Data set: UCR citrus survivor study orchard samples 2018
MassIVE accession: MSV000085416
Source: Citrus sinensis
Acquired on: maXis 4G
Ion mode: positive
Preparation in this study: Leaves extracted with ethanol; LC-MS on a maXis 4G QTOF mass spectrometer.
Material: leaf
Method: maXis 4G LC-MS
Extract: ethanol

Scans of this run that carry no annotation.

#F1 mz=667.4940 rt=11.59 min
mass  abundance
123.0450  10
125.0576  22
243.1740  28
244.1742  12
273.1532  10
303.0215  13
307.1461  11
317.2557  11
328.3258  10
339.3057  11
345.2381  100
345.3214  12
346.2406  10
347.2574  14
349.2387  13
375.2764  10
407.2764  10
665.4862  19

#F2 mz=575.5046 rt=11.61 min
mass  abundance
81.0309  40
81.0707  7
107.0878  10
125.0588  14
143.0687  9
163.1455  17
179.0679  8
237.1503  11
243.1722  51
244.1764  13
277.1677  9
345.2432  100
349.1401  28
413.2524  7
445.2100  7
573.3609  8
573.4957  53
575.5041  49

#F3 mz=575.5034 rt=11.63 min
mass  abundance
81.0308  23
81.0676  14
85.1029  14
107.0891  7
125.0578  67
133.0998  11
147.1139  9
196.1116  8
243.1721  46
261.1856  15
345.2433  100
346.2443  54
347.2352  8
349.1436  39
411.2147  8
573.2905  10
573.4945  32
575.5067  62

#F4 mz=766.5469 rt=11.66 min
mass  abundance
87.0411  12
117.0872  11
118.0629  13
179.0008  11
184.8909  11
195.0030  19
196.0661  12
217.1209  14
267.0318  11
341.1516  12
345.2424  12
391.1039  11
487.2252  16
509.3121  13
590.5385  14
600.5129  12
763.4900  12
766.5493  100

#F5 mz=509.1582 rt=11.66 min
mass  abundance
171.1079  16
175.1093  16
184.8862  31
234.0618  16
251.0696  52
261.1562  18
265.0844  30
269.0814  22
281.0770  100
282.0803  31
299.0938  24
301.2941  16
313.1430  19
314.0495  19
492.3936  16
507.1790  73
507.2556  18
507.3852  16

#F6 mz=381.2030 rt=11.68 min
mass  abundance
95.0832  10
123.0395  13
173.0989  10
174.0738  13
197.0850  11
205.0846  13
209.0811  10
215.0370  13
239.0677  11
258.0876  17
260.0976  10
271.0979  14
272.1060  11
309.1347  13
313.1448  100
314.1505  43
379.1743  33
379.2492  17

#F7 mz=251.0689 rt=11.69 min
mass  abundance
82.9430  18
97.0993  13
114.0635  16
121.0447  13
124.0826  17
166.9848  11
169.0881  15
192.9993  14
195.0631  9
215.1063  10
217.0148  7
223.2483  13
251.0696  100

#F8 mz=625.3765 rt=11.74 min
mass  abundance
123.0416  5
127.1151  3
150.0688  3
191.1835  4
201.0577  5
282.9922  4
293.1151  3
311.2936  3
427.3080  3
519.4117  3
545.4104  4
622.0364  7
622.2993  4
622.4016  3
623.3112  4
623.3721  4
623.4403  4
625.3737  100

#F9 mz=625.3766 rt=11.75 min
mass  abundance
81.0349  8
123.0345  5
181.0729  4
311.2956  4
335.2588  6
340.3540  7
353.1461  5
372.2293  4
379.2095  5
514.1558  5
549.3052  5
556.4075  5
609.4469  5
622.0275  5
622.4155  5
623.0306  8
623.3733  6
625.3773  100

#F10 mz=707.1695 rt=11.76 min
mass  abundance
135.1168  3
183.0424  2
210.0119  2
224.0662  4
225.0429  4
247.2405  2
251.1263  2
276.2660  2
286.0200  2
299.0590  3
313.2674  2
314.2793  4
357.0689  4
372.1096  4
374.0982  2
577.5226  18
578.5266  14
707.1698  100

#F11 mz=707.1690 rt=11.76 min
mass  abundance
210.7894  1
223.0637  1
225.0586  1
281.0598  1
299.0649  1
301.0703  1
355.0702  1
356.0767  1
357.0691  2
371.1038  2
372.0986  1
373.0912  2
431.0923  2
575.5187  1
577.5121  10
578.5269  6
579.5283  2
707.1691  100

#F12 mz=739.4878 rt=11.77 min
mass  abundance
81.0270  25
148.9965  42
179.1022  26
213.1451  26
219.0590  25
250.1639  24
304.2579  53
306.2802  37
308.2924  58
323.1353  23
361.2751  25
613.4796  59
614.4847  28
714.7682  23
721.4803  44
722.4875  35
737.4511  25
739.4930  100

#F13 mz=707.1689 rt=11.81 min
mass  abundance
225.0458  11
255.1230  13
267.1281  10
272.2607  13
276.2668  62
294.2862  10
309.1693  13
442.1710  10
497.7257  10
529.4138  15
530.4894  18
577.5192  100
578.5154  54
579.5266  33
704.3472  10
705.3389  11
705.4650  18
707.1705  93

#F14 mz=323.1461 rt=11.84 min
mass  abundance
97.0989  4
145.0666  4
147.1190  4
155.0830  5
163.0645  5
182.0790  4
213.0494  4
215.8902  5
227.0704  5
237.1159  5
239.0648  5
241.0490  15
241.0864  4
255.0641  4
281.0806  20
321.1553  6
321.1995  4
323.1494  100

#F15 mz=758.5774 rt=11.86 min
mass  abundance
83.0861  6
123.0398  6
191.1715  6
244.2270  15
306.3123  22
324.3253  27
337.1625  12
339.1509  6
437.2086  6
532.5034  6
550.5192  80
551.5261  28
564.5324  7
568.5286  100
569.5381  45
575.5154  7
613.4833  8
758.5764  14

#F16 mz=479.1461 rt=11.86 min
mass  abundance
218.9985  6
223.0646  6
223.0948  14
229.0920  7
251.0670  100
251.2251  7
252.0726  30
260.1111  9
269.0767  31
283.1786  6
291.0041  8
347.1828  7
349.1536  6
365.1614  6
365.1917  6
463.3862  6
477.2223  12
477.3012  7

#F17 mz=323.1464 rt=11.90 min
mass  abundance
159.0392  9
165.0676  4
185.0568  8
209.0791  9
228.1569  5
237.1139  5
239.0693  9
241.0872  7
261.0835  4
265.1021  5
281.0771  25
294.0731  11
297.1011  7
299.0864  6
314.2223  6
321.1461  16
321.2425  8
323.1473  100

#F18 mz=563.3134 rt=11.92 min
mass  abundance
139.1493  13
145.0294  15
170.0904  14
177.0582  75
265.0458  13
282.2827  19
305.1371  24
320.0978  15
323.1397  23
334.1192  68
335.1270  89
336.1299  13
403.1925  78
404.1863  19
494.1794  14
560.1367  14
560.5207  22
563.3104  100

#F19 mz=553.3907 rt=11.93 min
mass  abundance
94.0685  5
243.2155  5
248.2376  8
260.2408  23
261.2426  13
278.2564  5
282.1165  4
298.3474  5
502.4660  6
532.4818  16
533.4703  5
535.4925  6
550.6284  74
551.2769  8
551.5018  12
551.5391  5
551.6301  39
553.3882  100

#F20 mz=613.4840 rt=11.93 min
mass  abundance
81.0670  18
111.1165  19
118.0752  18
123.0423  21
137.0602  20
152.1473  21
161.0828  18
186.8815  18
193.1179  21
380.2615  21
384.1740  20
385.2054  19
415.0000  20
442.2450  23
610.5836  32
611.3037  54
611.4211  20
613.4868  100

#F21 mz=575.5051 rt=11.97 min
mass  abundance
81.0297  13
95.0834  7
111.0820  8
117.9616  6
119.0855  6
125.0581  6
135.1153  7
211.1042  6
239.2403  6
243.1738  55
265.0853  6
281.0837  7
345.2415  100
347.2462  7
349.1409  21
350.1424  13
573.4980  34
575.5057  41

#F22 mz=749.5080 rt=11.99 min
mass  abundance
83.0863  14
97.0982  16
148.9955  70
170.9785  21
215.1683  12
326.2105  18
380.9297  13
443.2265  13
575.5148  17
599.4902  15
623.4938  16
627.4844  13
731.6359  12
745.4838  42
746.4141  12
746.4785  48
747.5031  94
749.5071  100

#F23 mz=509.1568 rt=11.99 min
mass  abundance
81.0322  14
123.0443  19
135.1143  17
194.1293  13
207.0690  16
208.0809  13
251.0707  29
252.0651  13
257.1476  14
265.0864  72
277.1923  14
281.0771  100
282.0844  15
299.0938  30
335.1835  25
371.2918  12
407.2393  12
507.1863  37

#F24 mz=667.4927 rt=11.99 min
mass  abundance
81.0316  35
109.1041  33
115.0868  16
123.0397  17
137.0444  74
163.1511  21
225.1585  18
237.1134  26
243.1701  28
269.0673  15
283.1135  17
327.0779  22
345.2412  100
346.2458  36
365.1490  15
407.1746  16
508.4182  18
665.3756  17

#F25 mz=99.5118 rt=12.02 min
mass  abundance
78.9984  63
83.9945  30
88.0037  78
89.0033  27
97.0110  100

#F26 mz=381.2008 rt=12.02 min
mass  abundance
123.0816  12
127.1071  11
137.0616  21
147.0784  13
191.1450  14
195.0981  11
203.0313  11
209.0728  11
215.0705  13
220.1037  11
257.0793  44
271.0964  16
291.0889  14
295.1219  16
313.1419  100
314.1461  23
320.1498  12
379.1779  35

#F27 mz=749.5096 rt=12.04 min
mass  abundance
148.9982  94
195.1051  24
209.0834  15
247.1322  15
247.2480  15
266.2814  20
301.2145  17
313.2718  25
571.4315  16
573.4163  15
601.5209  15
623.5135  16
625.5245  20
745.5031  19
746.4786  43
747.4949  100
747.6091  19
749.5156  80

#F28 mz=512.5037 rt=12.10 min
mass  abundance
163.0728  8
163.1518  9
197.0871  8
251.0664  11
252.0740  14
253.1033  10
256.2636  60
257.2682  12
280.1505  8
281.0793  18
282.0876  12
283.2627  53
303.2285  7
327.1547  9
345.2364  8
370.1815  7
408.2233  8
512.5072  100

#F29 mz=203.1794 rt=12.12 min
mass  abundance
81.0712  40
113.9685  21
116.9721  23
119.0879  22
128.0593  35
129.0699  22
134.1111  23
139.9873  40
147.1207  31
160.1218  33
161.1261  20
171.0284  41
171.9774  21
174.0999  28
175.0383  23
175.1434  22
185.0624  36
203.1808  100

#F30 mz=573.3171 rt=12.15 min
mass  abundance
81.0310  46
97.1049  13
123.0436  15
125.0579  67
137.0547  23
138.0909  12
183.1034  12
243.1788  18
243.2400  11
251.0633  12
345.2388  100
347.2580  16
349.1363  20
393.1147  17
500.3886  12
571.0470  26
571.2197  13
571.2861  22

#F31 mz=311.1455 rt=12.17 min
mass  abundance
114.0874  24
123.0443  22
137.0569  25
171.0517  23
181.0862  42
201.0568  18
209.0749  18
227.0690  25
237.0966  24
242.0704  21
244.0634  27
244.9655  18
245.0707  19
269.2658  19
279.0988  19
287.0190  21
309.1314  52
311.1472  100

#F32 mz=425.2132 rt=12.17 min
mass  abundance
81.0308  10
115.1136  11
118.9809  10
123.0433  21
124.0527  14
137.0584  15
141.1368  9
152.0038  9
179.1063  9
181.0843  10
197.0829  18
237.1107  25
353.1873  10
354.2170  11
358.9492  11
423.1983  23
423.2390  27
425.2140  100

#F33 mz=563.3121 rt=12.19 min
mass  abundance
121.1031  4
139.0761  4
196.0975  3
282.2816  5
284.8180  6
310.3050  7
347.1783  4
396.2530  4
403.1853  33
404.1906  16
405.2017  7
475.4547  4
560.1407  4
560.4626  9
560.5223  9
561.3375  6
561.4255  6
563.3127  100

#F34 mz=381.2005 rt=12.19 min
mass  abundance
95.0841  14
111.1141  13
123.0404  13
135.0850  32
173.0941  24
180.0757  17
201.0489  15
207.1267  18
259.0942  18
269.0777  14
271.0906  19
281.0985  13
291.1581  15
313.1423  100
314.1492  59
321.1626  22
379.1766  24
379.2570  20

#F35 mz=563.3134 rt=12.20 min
mass  abundance
137.0555  6
229.0928  11
233.0455  6
237.1150  5
264.0006  7
281.2953  10
283.2577  7
310.3138  5
321.2379  5
345.2379  6
403.1879  45
404.1913  10
447.2191  5
544.4693  5
560.5295  8
561.1260  9
561.2523  8
563.3152  100

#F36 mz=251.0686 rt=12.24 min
mass  abundance
89.0558  12
90.9762  12
94.0399  14
121.0314  7
135.0836  11
137.0535  11
160.9656  8
181.1668  11
184.8887  9
184.9892  8
193.0961  8
195.0658  14
195.1003  6
217.0760  8
235.1207  11
249.1420  13
249.2428  8
251.0710  100

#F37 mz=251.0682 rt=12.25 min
mass  abundance
80.9474  52
125.0192  23
137.0588  20
176.1129  32
179.0690  22
180.0815  29
193.0883  40
195.0629  23
195.1005  26
239.7755  16
240.0669  18
249.1587  19
251.0681  100

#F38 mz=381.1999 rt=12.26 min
mass  abundance
80.0706  10
121.0274  13
123.0455  12
149.0336  11
149.0605  9
179.1042  16
192.0689  9
206.0477  10
209.0787  9
209.1160  12
218.0561  9
229.0880  15
235.0864  13
257.0849  25
271.0977  23
313.1427  100
314.1594  16
325.1452  9

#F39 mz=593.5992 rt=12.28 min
mass  abundance
121.0650  6
123.0422  5
163.0029  5
265.0886  7
295.2259  5
309.3248  26
310.3126  100
311.3104  19
312.3279  6
327.3391  11
328.3457  5
349.1441  16
350.1521  6
387.2935  6
590.3888  5
590.5252  5
591.2756  8
593.6030  67

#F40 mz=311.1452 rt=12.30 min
mass  abundance
105.0334  35
125.0204  15
139.0333  15
171.0451  24
173.0594  17
181.0744  27
237.1134  17
243.0618  23
253.1035  15
257.0800  39
258.0901  36
260.0143  19
270.0029  18
291.1278  19
309.1226  15
309.1460  22
309.1712  21
311.1480  100

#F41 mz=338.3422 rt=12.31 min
mass  abundance
95.0859  6
109.1017  5
140.1493  5
163.0731  4
163.1477  6
166.0842  4
184.1723  4
191.1815  6
212.2048  4
245.2380  5
250.1496  4
278.1075  4
282.1521  6
303.3039  8
321.3213  7
322.3174  5
336.1881  5
338.3443  100

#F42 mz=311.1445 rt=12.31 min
mass  abundance
88.0766  14
111.1183  12
138.0564  11
154.0880  11
165.0549  11
175.0369  12
179.0706  20
183.0719  11
186.9584  12
191.1090  15
198.1939  12
237.1132  16
243.0711  12
257.0795  20
297.1068  11
309.1378  28
309.1736  38
311.1480  100

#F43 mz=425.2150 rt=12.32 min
mass  abundance
99.0489  17
121.0614  16
123.0417  26
137.0596  19
163.0762  23
195.0951  26
197.0765  22
237.1059  69
239.1192  24
259.1313  33
284.8104  21
293.1255  33
295.1143  21
363.2139  18
406.2712  16
423.2114  48
423.2352  54
425.2143  100

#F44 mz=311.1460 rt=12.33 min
mass  abundance
116.9558  48
166.8766  70
167.1037  57
193.0911  53
201.0529  78
215.0208  67
215.0417  58
225.1128  47
235.1317  55
241.0538  53
251.0732  83
253.1096  60
257.0796  50
267.0694  68
281.0824  72
293.2891  67
309.1299  100
309.1659  97

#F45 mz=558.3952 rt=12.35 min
mass  abundance
115.0789  8
121.0283  66
122.0279  11
123.0407  9
150.0585  18
163.1481  15
166.0484  63
167.0510  10
238.9489  8
268.1266  9
317.8830  10
323.3332  8
328.1893  17
361.1498  10
396.2541  100
397.2606  22
555.2818  8
558.3994  37

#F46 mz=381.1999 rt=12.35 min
mass  abundance
123.0446  7
135.1143  5
151.1106  5
195.0988  8
197.0858  7
235.1292  6
257.0508  10
257.0783  20
271.0934  15
277.1814  6
285.1519  6
291.8639  6
303.3058  6
313.1440  100
314.1472  9
379.2136  17
379.3270  7
381.2053  28

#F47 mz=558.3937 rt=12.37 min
mass  abundance
121.0278  42
122.0272  11
137.0581  15
150.0562  21
163.0731  10
163.1499  22
166.0508  82
179.0813  11
201.0597  10
209.0779  13
216.1330  10
237.1090  11
328.1931  16
396.2525  100
397.2586  30
555.2847  25
556.2701  17
558.3969  48

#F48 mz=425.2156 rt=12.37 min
mass  abundance
137.1323  22
149.1022  14
163.0938  15
165.0892  100
169.0485  17
187.1496  19
191.1039  25
193.0816  14
237.1057  15
283.1156  16
295.1499  16
311.1432  22
353.7743  16
359.2468  15
364.6500  16
402.1398  15
423.2103  44
425.2132  38

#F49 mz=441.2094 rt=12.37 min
mass  abundance
96.0428  18
96.0886  18
121.0629  22
123.0408  65
150.0757  17
179.0657  31
197.0798  36
209.0738  18
237.1098  18
251.1257  46
255.1187  22
278.9846  19
311.1405  26
439.1578  18
439.1898  20
439.2289  100
439.3139  19
441.2087  56

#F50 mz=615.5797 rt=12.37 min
mass  abundance
99.0450  11
113.0585  10
117.0541  10
161.1321  13
237.1049  16
253.1004  12
293.1699  11
295.1496  13
327.1221  12
385.2372  14
391.1367  11
396.2645  15
557.4424  10
590.7376  15
591.5001  10
613.2750  15
613.3217  26
615.5855  100

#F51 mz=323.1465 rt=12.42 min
mass  abundance
105.0328  4
123.0833  4
195.0777  5
211.0782  9
229.0485  11
239.0674  5
241.0531  7
241.0866  4
255.0650  9
265.1031  4
279.9082  6
281.0773  16
284.9332  5
287.1157  5
308.0967  4
321.1422  7
321.2007  5
323.1495  100

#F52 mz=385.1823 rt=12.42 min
mass  abundance
109.0274  17
121.0612  37
123.0439  22
137.0588  42
197.0786  18
201.8641  17
211.0974  34
220.0928  21
253.1016  24
295.1495  25
297.1325  19
309.1386  17
311.1559  17
339.3535  18
345.2595  23
383.1729  30
383.2051  48
385.1833  100

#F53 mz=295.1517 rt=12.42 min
mass  abundance
119.0830  8
123.0454  12
129.0736  9
137.0545  7
137.0968  7
179.1061  10
185.0618  30
193.1315  9
196.0079  9
213.0510  13
228.0836  9
235.0907  8
235.1411  10
237.1119  32
241.0847  10
248.1562  9
293.1404  12
295.1544  100

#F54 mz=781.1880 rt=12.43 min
mass  abundance
133.1006  3
207.0289  3
223.0593  3
225.0436  3
285.0094  3
299.0616  7
300.0574  3
341.0189  3
355.0708  4
357.0687  6
371.1064  5
372.1041  4
429.0847  3
767.5787  3
777.3969  4
777.4654  4
779.4801  9
781.1903  100

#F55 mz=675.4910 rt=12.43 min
mass  abundance
123.0433  18
136.0446  12
197.0902  13
205.0887  14
274.1478  12
290.9033  13
328.1380  12
335.1204  15
349.1486  19
363.2189  15
511.0748  15
551.5023  23
551.5322  14
552.5076  22
672.5280  12
673.4717  14
673.5010  22
675.4988  100

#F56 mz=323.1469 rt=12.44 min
mass  abundance
165.0899  5
193.0746  3
203.0365  4
213.0558  5
221.1865  3
241.0491  8
243.1057  5
243.8864  4
253.0798  4
263.1604  4
264.1485  4
271.0966  8
273.1013  3
281.0789  20
284.0550  3
305.2072  3
321.1541  7
323.1484  100

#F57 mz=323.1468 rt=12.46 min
mass  abundance
109.1023  3
133.1101  3
155.0842  3
182.0361  4
186.0388  4
193.0833  4
235.1310  8
237.1122  4
238.8704  3
239.0710  5
259.8955  4
277.1104  3
281.0813  22
294.0688  7
299.0872  3
321.1348  5
321.1517  6
323.1470  100

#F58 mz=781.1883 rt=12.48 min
mass  abundance
123.0507  8
133.1037  8
162.1205  7
236.9605  7
273.0587  9
285.0074  8
327.1514  7
337.1638  11
355.0631  16
535.4421  7
653.4713  9
654.4650  10
659.5302  8
777.3900  10
777.5391  15
779.4911  16
779.5942  9
781.1902  100

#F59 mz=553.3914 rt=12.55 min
mass  abundance
121.1007  3
245.2281  3
250.2549  7
262.2540  56
263.2583  9
272.2588  4
280.2647  8
313.1821  22
314.1863  4
504.4823  6
516.4786  19
517.4816  8
534.4893  43
535.4930  18
536.4931  3
550.6292  12
551.6302  5
553.3927  100

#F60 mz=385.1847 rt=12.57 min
mass  abundance
81.0279  17
120.0899  17
127.0774  19
134.0653  15
137.0517  25
165.0529  21
165.0814  25
181.0866  22
237.1149  40
248.1146  16
253.1402  15
279.1246  24
297.1133  23
307.1084  15
327.1599  21
338.3591  17
383.2079  32
385.1869  100

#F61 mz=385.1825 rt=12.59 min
mass  abundance
97.0632  12
123.0412  37
134.1356  12
137.0596  20
155.0095  17
182.0745  14
195.0789  15
197.0781  24
229.0709  16
253.1012  20
255.1242  16
329.1414  13
346.2307  13
354.9867  17
365.2825  14
383.1606  37
383.2187  14
385.1875  100

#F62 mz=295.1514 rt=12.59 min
mass  abundance
159.0799  13
163.0762  11
175.0435  25
195.0997  19
213.0571  12
221.0186  11
223.1001  12
235.1099  16
235.1290  14
237.1088  50
245.0067  18
249.1128  14
257.2594  20
272.0158  12
276.0687  12
279.0665  14
293.0956  17
295.1532  100

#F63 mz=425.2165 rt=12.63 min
mass  abundance
95.0896  14
123.0417  28
137.0571  42
179.1060  15
181.0814  17
193.0852  19
193.1243  23
197.0773  20
235.0939  25
235.1299  15
237.1114  24
249.0817  14
293.1667  22
295.1559  23
423.2014  100
423.2372  27
423.2805  16
425.2165  88

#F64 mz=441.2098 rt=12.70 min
mass  abundance
95.0458  20
121.0644  20
123.0398  40
125.0193  31
138.0625  20
139.0692  31
167.0696  24
213.0492  20
223.0929  48
228.0432  26
253.1088  32
295.1566  32
403.7534  22
419.1093  20
439.1449  32
439.1932  24
439.2242  75
441.2068  100

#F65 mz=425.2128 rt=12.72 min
mass  abundance
109.1003  16
123.0432  55
146.1037  15
179.0724  29
183.0714  21
183.2122  17
195.0942  15
196.0759  16
202.9442  17
209.0804  23
237.1061  34
251.0919  15
264.0927  20
269.1345  15
423.1973  86
423.2397  32
423.2915  27
425.2183  100

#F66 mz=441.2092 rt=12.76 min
mass  abundance
123.0414  57
124.0498  18
165.0871  16
180.0426  16
181.0830  26
197.0784  22
251.1209  18
253.1043  18
266.2576  16
281.1226  17
283.1899  16
295.1133  16
337.1803  16
358.1981  19
379.2037  21
421.2054  16
439.2249  65
441.2109  100

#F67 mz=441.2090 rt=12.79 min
mass  abundance
97.0990  16
121.0643  17
137.0554  19
153.1233  23
179.0642  17
184.8884  18
219.0998  26
237.1413  21
239.0873  24
280.8399  23
288.1424  18
290.1548  17
311.1422  22
333.1750  19
419.2169  26
439.2019  46
439.2335  75
441.2079  100

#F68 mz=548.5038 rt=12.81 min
mass  abundance
93.0728  11
123.0424  22
125.0198  14
134.0925  13
226.9512  14
276.2682  100
277.2758  16
283.1141  13
294.2799  21
361.1796  11
367.1649  12
415.1860  18
437.2200  11
530.4749  16
545.3665  13
545.4232  12
546.9468  12
548.4979  63

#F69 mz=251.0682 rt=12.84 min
mass  abundance
80.9464  3
142.0660  7
161.1328  3
163.0719  6
164.0900  8
179.0682  3
192.8891  5
193.0837  9
194.0925  7
195.0697  15
203.9061  14
205.1252  9
214.0415  10
221.1119  6
249.1541  7
251.0694  100

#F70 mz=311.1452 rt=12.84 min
mass  abundance
109.1007  27
137.0586  23
158.9634  19
164.0765  19
179.0648  21
196.1066  20
214.7562  29
223.0826  22
237.1124  46
238.1149  21
243.0666  59
244.0700  20
246.0261  20
257.0826  63
309.0905  21
309.1333  100
309.1671  88
309.2163  27

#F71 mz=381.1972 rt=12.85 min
mass  abundance
111.8436  10
123.0419  14
137.0580  24
179.0638  11
181.0838  11
209.0779  11
229.0852  11
237.1132  10
237.1401  10
257.0889  12
258.0832  14
271.0945  11
313.1437  100
314.1473  16
321.1669  22
379.1559  16
379.2016  18
379.2720  16

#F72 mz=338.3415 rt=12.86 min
mass  abundance
83.0847  20
97.0999  18
100.0740  21
107.0838  17
135.0773  8
146.9657  9
158.0056  8
159.1216  10
195.0987  9
206.1193  10
209.0930  9
226.2121  12
246.0700  8
265.1046  9
303.2947  10
321.3152  22
336.1922  13
338.3441  100

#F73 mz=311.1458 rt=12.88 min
mass  abundance
121.0612  18
123.0420  33
131.0473  13
137.0575  23
167.1390  12
181.0824  15
196.0785  13
215.0390  12
221.0820  14
223.0999  12
237.1047  13
250.8635  11
251.1270  17
257.0779  18
258.0866  16
293.2940  14
309.1270  23
311.1432  100

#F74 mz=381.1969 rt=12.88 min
mass  abundance
123.0422  23
181.0792  15
195.1034  16
229.0900  11
237.1077  11
248.1038  14
267.1196  10
271.1014  16
293.1338  14
307.1436  16
313.1442  85
314.1497  14
323.1417  13
379.1744  50
379.2095  28
379.2455  12
379.2820  13
381.1918  100
